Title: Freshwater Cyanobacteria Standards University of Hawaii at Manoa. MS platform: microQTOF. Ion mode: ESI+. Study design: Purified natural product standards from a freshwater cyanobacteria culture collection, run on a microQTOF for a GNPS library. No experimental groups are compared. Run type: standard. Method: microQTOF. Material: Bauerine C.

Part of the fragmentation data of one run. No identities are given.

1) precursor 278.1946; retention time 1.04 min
large (>10%) | 168.0979, 169.0956, 181.0878, 182.0973, 193.0920, 196.1154, 207.1112, 208.1143, 210.9172, 220.9105, 222.1315, 223.1358, 232.1150, 234.1102, 236.1398, 263.1706, 276.1766, 278.1958

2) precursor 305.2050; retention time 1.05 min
large (>10%) | 169.0850, 181.0975, 182.1015, 194.1024, 196.1122, 208.1140, 218.1073, 221.1095, 245.1212, 247.1395, 248.1545, 250.1589, 262.1639, 278.1962, 279.1866, 288.1677, 289.1750, 305.2037

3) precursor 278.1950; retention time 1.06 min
large (>10%) | 168.0893, 169.0956, 170.1001, 180.0685, 182.0928, 189.0040, 190.9456, 196.1204, 208.1206, 209.1225, 222.1300, 222.7714, 223.1381, 234.1492, 235.1353, 248.1444, 264.1701, 276.1025

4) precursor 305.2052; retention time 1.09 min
large (>10%) | 169.0806, 180.0861, 194.1003, 206.0909, 208.1153, 219.1019, 220.1129, 223.1368, 231.1061, 250.1613, 262.1576, 263.1622, 276.1781, 278.1921, 288.1754, 289.1737, 290.1833, 305.2032

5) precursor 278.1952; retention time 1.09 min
large (>10%) | 102.9058, 167.0792, 169.1039, 172.1179, 184.1111, 204.0916, 207.1047, 208.1119, 209.1251, 217.0807, 218.0962, 219.1047, 220.1060, 222.1344, 223.1460, 241.9579, 261.7925, 263.1764

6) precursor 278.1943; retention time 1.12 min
large (>10%) | 138.9447, 154.0726, 169.0900, 179.0776, 180.0856, 181.1050, 184.1198, 193.0832, 200.9292, 203.0673, 208.1160, 217.0338, 222.1279, 223.1391, 234.1297, 237.1434, 248.1043, 264.0147

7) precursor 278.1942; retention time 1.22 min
large (>10%) | 168.0859, 180.0941, 181.0964, 182.0928, 184.1111, 189.1355, 197.1254, 202.0784, 206.1125, 207.1112, 208.1169, 209.1175, 217.9268, 222.1344, 223.1426, 235.1451, 236.1530, 263.1707

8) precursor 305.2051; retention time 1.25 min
large (>10%) | 169.0832, 207.1093, 210.1310, 218.0943, 219.1033, 220.1199, 222.1310, 232.1201, 233.1187, 236.1454, 250.1631, 258.1312, 262.1558, 275.1533, 276.1850, 278.1859, 289.1815, 305.2029

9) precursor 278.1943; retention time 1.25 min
large (>10%) | 154.0773, 167.0710, 182.0970, 184.1198, 194.1031, 196.1108, 204.0859, 207.1064, 208.1178, 220.1120, 222.1344, 231.1158, 236.1530, 246.1402, 248.1545, 263.1764, 276.1923, 278.1914

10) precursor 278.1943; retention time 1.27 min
large (>10%) | 167.0841, 168.0859, 171.0991, 178.9241, 180.0856, 182.1014, 184.1111, 185.1195, 192.0836, 193.0832, 205.0979, 206.1033, 208.1114, 222.1274, 223.1398, 236.1490, 248.1486, 278.1970

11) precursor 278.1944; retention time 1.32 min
large (>10%) | 154.0694, 182.1014, 184.1156, 188.8463, 196.1154, 205.0888, 207.1204, 208.1165, 210.1403, 216.9587, 219.1106, 220.1131, 222.1296, 223.1426, 224.1435, 235.1451, 248.1490, 264.1597

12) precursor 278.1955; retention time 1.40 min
large (>10%) | 149.0318, 155.0679, 179.0776, 182.1014, 184.1242, 206.1328, 207.1020, 208.1170, 220.1059, 222.1344, 223.1235, 234.1297, 237.1269, 247.1313, 255.0908, 278.1922
small (<10%) | 246.7807, 263.1660

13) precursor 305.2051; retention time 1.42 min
large (>10%) | 167.0792, 169.0838, 194.0980, 208.1138, 220.1132, 223.1395, 231.1061, 235.1282, 236.1452, 250.1679, 260.1397, 262.1564, 276.1898, 277.1818, 278.1997, 288.1735, 289.1739, 305.2021

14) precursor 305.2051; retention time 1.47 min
large (>10%) | 169.0840, 181.0944, 182.0953, 194.1054, 196.1205, 197.1223, 206.0958, 207.0928, 220.1179, 234.1296, 250.1610, 262.1589, 275.1606, 278.1931, 288.1794, 289.1772, 290.1773, 305.2053

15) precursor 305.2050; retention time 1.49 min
large (>10%) | 169.0794, 204.0778, 208.1159, 218.1056, 220.1102, 233.1261, 234.1225, 235.1315, 247.1338, 250.1680, 252.1749, 262.1619, 264.1700, 278.1964, 288.1756, 289.1752, 290.1786, 305.2019

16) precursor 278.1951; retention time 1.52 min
large (>10%) | 154.0773, 167.0792, 168.0859, 181.0964, 183.1178, 184.1111, 197.0717, 198.9283, 207.1092, 208.1154, 210.1310, 218.0774, 222.1411, 223.1397, 235.1451, 247.1313, 278.1948
small (<10%) | 182.1014

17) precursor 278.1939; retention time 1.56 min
large (>10%) | 152.0742, 154.0731, 158.0908, 167.0874, 170.1001, 180.0770, 182.0928, 184.1202, 193.9788, 194.1031, 200.9292, 207.1112, 208.1098, 217.0338, 222.1206, 224.1390, 263.1247, 278.1967

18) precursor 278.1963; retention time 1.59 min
large (>10%) | 168.0859, 193.0920, 194.1031, 208.1152, 217.1747, 219.1046, 220.1248, 222.1352, 222.2769, 223.1330, 224.1912, 233.9444, 234.1339, 234.9594, 235.1353, 260.2477, 263.1600, 278.1953

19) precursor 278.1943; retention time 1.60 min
large (>10%) | 154.0761, 167.0792, 169.0956, 180.0782, 182.1030, 184.1198, 199.9455, 206.0850, 208.1105, 221.1380, 221.2328, 222.1249, 223.1330, 224.1340, 235.1300, 236.1432, 238.9431, 262.1536

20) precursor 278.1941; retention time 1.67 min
large (>10%) | 157.1145, 168.0776, 169.0928, 184.1143, 186.1232, 208.1179, 220.1192, 222.1262, 223.1330, 234.1270, 234.9594, 235.1353, 236.1432, 237.1532, 247.1313, 254.9584, 265.1967, 278.1963

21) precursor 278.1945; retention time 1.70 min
large (>10%) | 168.0859, 169.0873, 182.1100, 185.1071, 192.0836, 195.0456, 196.1153, 203.0763, 204.0803, 205.0979, 206.1033, 207.1060, 208.1095, 222.1317, 232.1247, 246.1302, 258.9639, 278.1955

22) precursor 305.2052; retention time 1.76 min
large (>10%) | 169.0772, 181.0921, 182.0953, 207.1034, 208.1187, 209.1175, 217.0897, 220.1220, 221.1218, 232.1144, 234.1358, 236.1516, 274.1540, 276.1732, 278.1977, 279.1933, 289.1718, 305.2060

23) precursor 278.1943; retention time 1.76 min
large (>10%) | 168.0755, 181.0878, 184.1201, 194.0984, 195.1079, 206.0976, 209.1066, 217.0338, 222.1389, 223.1376, 230.0607, 231.0630, 235.1353, 246.0402, 263.1764, 264.0561, 276.1660, 278.1976

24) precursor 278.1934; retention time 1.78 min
large (>10%) | 143.0926, 180.0770, 181.0878, 182.1014, 184.1111, 185.1245, 194.1120, 198.9373, 205.0888, 208.1123, 209.1280, 222.1373, 223.1369, 234.1296, 263.0213, 276.0662, 276.1734, 278.1952

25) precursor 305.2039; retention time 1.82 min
large (>10%) | 167.0722, 169.0910, 180.0856, 182.0998, 194.0995, 207.1042, 208.1154, 219.0983, 232.1090, 236.1546, 245.1288, 250.1594, 261.1367, 262.1671, 278.1959, 288.1765, 289.1745, 305.2044

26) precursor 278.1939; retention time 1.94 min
large (>10%) | 168.0859, 169.0961, 179.0776, 184.1111, 187.0548, 194.1120, 199.1262, 206.1125, 207.1020, 208.1172, 217.0569, 218.0680, 220.1154, 221.1285, 222.1344, 223.1431, 250.1568, 276.1660

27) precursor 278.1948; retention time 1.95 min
large (>10%) | 167.0792, 168.0776, 169.0934, 175.0572, 181.0878, 182.0928, 184.1227, 208.1139, 209.1158, 217.0338, 220.0208, 222.1386, 235.1353, 245.0414, 261.0192, 262.1319, 275.0654, 276.0983

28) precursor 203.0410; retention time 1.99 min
large (>10%) | 168.0738, 169.0708, 178.0385, 203.0425
small (<10%) | 141.0565, 141.1776, 166.0591, 167.8711, 167.9785, 168.1768, 170.1001, 170.2081, 184.0592, 184.8037

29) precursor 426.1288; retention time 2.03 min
large (>10%) | 202.0331, 208.1399, 219.0575, 227.0511, 228.0964, 229.0949, 257.0753, 259.0486, 267.0269, 271.1467, 284.0122, 309.1287, 310.0484, 313.1427, 355.0487, 368.2606, 409.0940, 424.1386

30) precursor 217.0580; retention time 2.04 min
large (>10%) | 181.0809, 202.0352, 203.0361, 204.0301, 217.0570
small (<10%) | 140.0545, 167.0662, 182.0880, 183.0938, 205.0343

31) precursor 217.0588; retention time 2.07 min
large (>10%) | 202.0353, 204.0308, 217.0577
small (<10%) | 140.0551, 154.0691, 167.0655, 181.0814, 182.0886, 183.0933, 203.0364, 205.0315

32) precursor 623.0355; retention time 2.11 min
large (>10%) | 331.9586, 393.9717, 413.9769, 455.9893, 475.9954, 477.9938, 540.0060, 558.0209, 623.0358
small (<10%) | 269.9382, 287.9503, 289.9506, 290.9346, 329.9590, 333.9501, 371.9707, 415.9719, 541.0154

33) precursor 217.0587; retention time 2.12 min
large (>10%) | 202.0354, 204.0305, 217.0578
small (<10%) | 140.0557, 167.0656, 175.0229, 181.0809, 182.0888, 203.0361, 205.0349

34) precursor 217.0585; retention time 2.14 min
large (>10%) | 181.0809, 202.0348, 203.0367, 204.0300, 217.0573
small (<10%) | 140.0518, 167.0649, 175.0210, 182.0874, 205.0379

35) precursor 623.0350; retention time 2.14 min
large (>10%) | 269.9406, 331.9554, 351.9657, 393.9723, 413.9806, 455.9895, 475.9962, 477.9913, 540.0084, 558.0183, 623.0359
small (<10%) | 287.9526, 290.9309, 311.9489, 329.9632, 415.9719, 478.9882, 541.0072

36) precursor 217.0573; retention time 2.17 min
large (>10%) | 202.0348, 203.0353, 204.0320, 217.0573
small (<10%) | 140.0514, 149.0240, 166.0567, 167.0667, 168.0672, 175.0188, 181.0846, 182.0895, 205.0340

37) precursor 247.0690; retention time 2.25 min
large (>10%) | 231.0376, 232.0425, 233.0350, 247.0674
small (<10%) | 167.0639, 234.0402

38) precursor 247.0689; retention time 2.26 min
large (>10%) | 231.0371, 232.0426, 233.0346, 247.0675
small (<10%) | 234.0397

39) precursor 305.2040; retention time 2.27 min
large (>10%) | 170.0834, 180.0856, 194.0988, 220.1235, 232.1172, 233.1218, 236.1485, 245.0693, 250.1575, 258.1460, 275.1606, 278.1944, 287.0611, 289.0410, 289.1798, 290.0488, 291.0453, 305.2004

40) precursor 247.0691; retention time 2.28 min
large (>10%) | 231.0378, 232.0430, 233.0349, 247.0676
small (<10%) | 234.0404

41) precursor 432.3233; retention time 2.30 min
large (>10%) | 430.3298, 432.3244
small (<10%) | 110.9253, 155.0996, 217.0547, 232.0445, 236.0942, 247.0665, 248.0641, 249.0649, 257.0492, 263.1764, 275.1817, 396.3068, 414.3064, 415.3267, 416.0253, 429.3040

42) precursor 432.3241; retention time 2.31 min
large (>10%) | 430.3351, 432.3242
small (<10%) | 217.0505, 232.0416, 233.0568, 247.0698, 266.2150, 292.2625, 412.3026, 414.3165, 415.3153, 428.3207, 429.1916, 429.3007

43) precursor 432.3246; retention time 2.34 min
large (>10%) | 430.3112, 432.3245
small (<10%) | 223.1521, 231.0383, 232.0354, 248.1745, 335.6536, 337.2545, 354.2820, 396.2964, 397.1236, 397.3090, 412.2807, 414.3083, 415.3038, 417.2093, 428.3054, 429.3110

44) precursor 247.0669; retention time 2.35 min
large (>10%) | 231.0368, 232.0418, 233.0360, 234.0401, 247.0669
small (<10%) | 167.0709, 174.0550, 196.0707, 205.0678, 209.0790, 215.0439, 216.0395, 222.1344, 233.8956, 235.0397, 242.9305

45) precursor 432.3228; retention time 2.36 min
large (>10%) | 430.3081, 432.3213
small (<10%) | 217.0567, 219.0536, 223.1521, 236.0061, 247.0705, 276.1585, 292.1426, 307.0811, 341.1768, 358.6682, 385.1150, 396.2956, 408.1706, 412.2870, 428.3348, 429.3098

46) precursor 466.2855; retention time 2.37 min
large (>10%) | 466.2852
small (<10%) | 412.2916, 430.3099, 431.3043, 447.3058, 448.2773, 449.2677, 463.3063, 464.2997

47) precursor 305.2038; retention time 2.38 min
large (>10%) | 167.0819, 170.0981, 194.1009, 204.0832, 209.1250, 222.1270, 232.1053, 245.0513, 248.1444, 250.1586, 257.1208, 262.1675, 263.1649, 288.1750, 289.0457, 289.1787, 290.1739, 305.2030

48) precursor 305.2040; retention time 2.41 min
large (>10%) | 169.0780, 194.1066, 202.0331, 204.0841, 208.1102, 220.1207, 225.0128, 231.1033, 232.1194, 234.1281, 250.1664, 251.1637, 261.1431, 262.1561, 278.1930, 288.1852, 289.1767, 305.2048

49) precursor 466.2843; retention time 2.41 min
large (>10%) | 402.3091, 428.2996, 430.3043, 446.2932, 447.3065, 463.2948, 464.3036, 466.2885
small (<10%) | 56.9040, 221.0432, 305.0960, 418.3051, 426.3309, 431.3150, 453.2405, 458.7260, 462.2941, 463.1672

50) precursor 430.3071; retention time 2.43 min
large (>10%) | 412.2976, 428.3220, 430.3092
small (<10%) | 171.1241, 217.0583, 232.0443, 257.1617, 270.1352, 274.1621, 275.1615, 286.2025, 327.2331, 351.2822, 410.3138, 411.3103, 413.3014, 414.2915, 427.3146

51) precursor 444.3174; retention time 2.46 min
large (>10%) | 442.3064, 444.3212
small (<10%) | 194.1653, 219.1718, 290.1848, 335.1166, 366.2581, 384.3021, 402.3224, 406.2796, 410.2994, 424.2778, 426.3038, 427.1766, 427.3059, 428.3166, 440.2895, 441.3027

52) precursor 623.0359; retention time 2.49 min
large (>10%) | 289.9463, 331.9546, 351.9611, 393.9713, 413.9828, 415.9766, 455.9900, 475.9980, 477.9925, 540.0089, 558.0187, 623.0356
small (<10%) | 246.9261, 267.9443, 269.9402, 311.9547, 329.9632, 353.9531

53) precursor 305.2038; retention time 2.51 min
large (>10%) | 169.0956, 181.0946, 194.1016, 196.1125, 202.0784, 206.0667, 220.1128, 221.1102, 234.1296, 236.1530, 237.1485, 250.1641, 262.1531, 276.1843, 278.1974, 289.1704, 303.1299, 305.2023

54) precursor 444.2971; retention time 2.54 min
large (>10%) | 442.3071, 444.2993
small (<10%) | 199.1172, 201.0953, 217.0577, 217.1245, 229.0867, 269.1932, 289.1503, 304.1721, 349.2175, 367.2245, 408.2676, 424.2891, 426.2896, 427.2880, 428.2875, 441.2962

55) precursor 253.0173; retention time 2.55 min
large (>10%) | 216.0482, 235.9957, 236.9971, 237.9932, 251.0186, 253.0170
small (<10%) | 174.0163, 181.0793, 201.0256, 203.0237, 215.0414, 217.0457, 218.0450, 238.9943, 239.9890

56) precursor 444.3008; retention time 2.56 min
large (>10%) | 426.2808, 442.3080, 444.2972
small (<10%) | 201.0978, 217.0562, 217.1276, 229.0874, 288.1409, 289.1433, 304.1693, 339.2390, 367.2301, 382.2809, 398.2854, 400.2958, 424.2981, 425.2932, 427.2950

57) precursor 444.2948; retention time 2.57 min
large (>10%) | 426.2803, 442.3075, 444.2974
small (<10%) | 201.0993, 217.1173, 219.1009, 304.1721, 330.1831, 339.2369, 349.2052, 367.2231, 382.2809, 398.2759, 410.3178, 424.3002, 425.3065, 427.2894, 428.3236

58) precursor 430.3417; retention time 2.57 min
large (>10%) | 428.3283, 430.3420
small (<10%) | 171.1271, 217.0587, 261.1946, 267.1275, 279.2039, 285.2543, 289.1279, 331.8456, 376.1129, 394.3269, 400.3022, 410.2945, 412.3018, 413.2979, 426.3202, 427.3150

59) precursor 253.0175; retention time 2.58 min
large (>10%) | 216.0484, 235.9955, 236.9970, 237.9924, 238.9942, 251.0188, 253.0166
small (<10%) | 174.0151, 201.0257, 203.0232, 215.0409, 217.0438, 218.0453, 239.9893

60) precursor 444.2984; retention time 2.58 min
large (>10%) | 426.2856, 442.3077
small (<10%) | 200.1168, 201.1024, 217.0556, 229.0901, 304.1730, 339.2350, 344.1858, 349.2132, 367.2430, 382.2850, 410.3103, 412.3021, 424.2905, 427.3111, 428.3020, 441.2902

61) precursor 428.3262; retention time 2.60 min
large (>10%) | 426.3103, 428.3272
small (<10%) | 166.1412, 217.0640, 217.1653, 223.1521, 267.2002, 273.2289, 293.1946, 309.2520, 355.2053, 363.1367, 394.3149, 398.3094, 408.3013, 411.3041, 412.3269, 425.3084

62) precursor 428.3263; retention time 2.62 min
large (>10%) | 426.3124, 428.3263
small (<10%) | 187.1244, 198.0034, 217.0575, 227.1816, 351.2651, 367.2653, 370.2719, 381.2737, 382.0701, 384.2852, 398.2889, 408.2982, 410.3083, 412.3175, 424.2989, 425.2850

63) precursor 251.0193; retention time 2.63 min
large (>10%) | 216.0486, 235.9949, 236.9979, 237.9919, 251.0190
small (<10%) | 174.0153, 181.0776, 201.0238, 203.0253, 215.0421, 217.0426, 218.0446, 238.9954

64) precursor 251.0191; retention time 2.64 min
large (>10%) | 216.0460, 235.9943, 236.9979, 237.9918, 251.0184
small (<10%) | 174.0137, 201.0247, 202.0325, 203.0213, 208.9848, 210.9807, 215.0403, 217.0474, 218.0466, 234.9913, 238.9913

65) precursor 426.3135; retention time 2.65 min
large (>10%) | 426.3134
small (<10%) | 215.1490, 325.2538, 355.2632, 366.2807, 367.2679, 368.2714, 382.2884, 384.2928, 385.2931, 400.2990, 408.2957, 410.3170, 424.0556, 424.2952

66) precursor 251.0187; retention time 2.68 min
large (>10%) | 216.0481, 235.9946, 236.9985, 237.9912, 251.0186
small (<10%) | 180.0760, 200.0176, 201.0254, 203.0239, 215.0421, 217.0491, 218.0392, 219.0442, 233.0379, 238.9933

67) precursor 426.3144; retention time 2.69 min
large (>10%) | 426.3142
small (<10%) | 231.1775, 258.1951, 273.2305, 325.2560, 339.2650, 349.2544, 366.2773, 367.2663, 368.2715, 384.2919, 385.2965, 406.2837, 408.2965, 424.2964

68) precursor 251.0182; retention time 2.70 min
large (>10%) | 216.0479, 235.9941, 236.9982, 237.9922, 251.0175
small (<10%) | 165.0503, 174.0163, 181.0847, 186.9851, 201.0243, 203.0218, 208.9823, 215.0409, 217.0431, 218.0470, 233.0288, 234.0428, 238.9942

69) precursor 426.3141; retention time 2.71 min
large (>10%) | 426.3140
small (<10%) | 273.2266, 325.2614, 337.2549, 349.2551, 355.2688, 366.2825, 367.2658, 368.2746, 369.2760, 384.2942, 385.2945, 408.2973, 410.3137, 424.2971

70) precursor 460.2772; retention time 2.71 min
large (>10%) | 458.3047, 460.2780
small (<10%) | 229.1646, 268.1705, 361.2166, 373.2316, 400.2444, 401.2292, 402.2289, 403.2219, 418.2512, 419.2602, 420.2534, 424.2984, 426.3153, 440.2881, 442.3087, 444.3206

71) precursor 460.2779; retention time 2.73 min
large (>10%) | 458.3039, 460.2784
small (<10%) | 278.1884, 320.1967, 355.9416, 360.2151, 401.2269, 403.2229, 414.3169, 418.2480, 419.2552, 420.2567, 426.3071, 440.2897, 442.3093, 443.2989, 444.3194, 457.2957

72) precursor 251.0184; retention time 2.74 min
large (>10%) | 216.0480, 235.9933, 236.9974, 237.9922, 251.0182
small (<10%) | 154.0694, 165.0503, 175.0172, 180.0770, 181.0792, 191.0161, 201.0263, 208.9785, 215.0421, 217.0504, 218.0485, 233.0288, 238.9946

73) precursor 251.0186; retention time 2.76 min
large (>10%) | 216.0491, 235.9948, 236.9971, 237.9914, 251.0181
small (<10%) | 174.0145, 181.0847, 188.0325, 201.0294, 203.0218, 215.0425, 217.0474, 218.0423, 219.0292, 234.0339, 238.9959, 244.1628, 249.0993

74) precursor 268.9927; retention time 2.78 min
large (>10%) | 153.0504, 174.9897, 187.0608, 188.0063, 189.0215, 210.9820, 213.9832, 215.0568, 220.0208, 222.9902, 224.9841, 226.9964, 234.0419, 250.0284, 250.9861, 251.9915, 252.9783, 253.0429
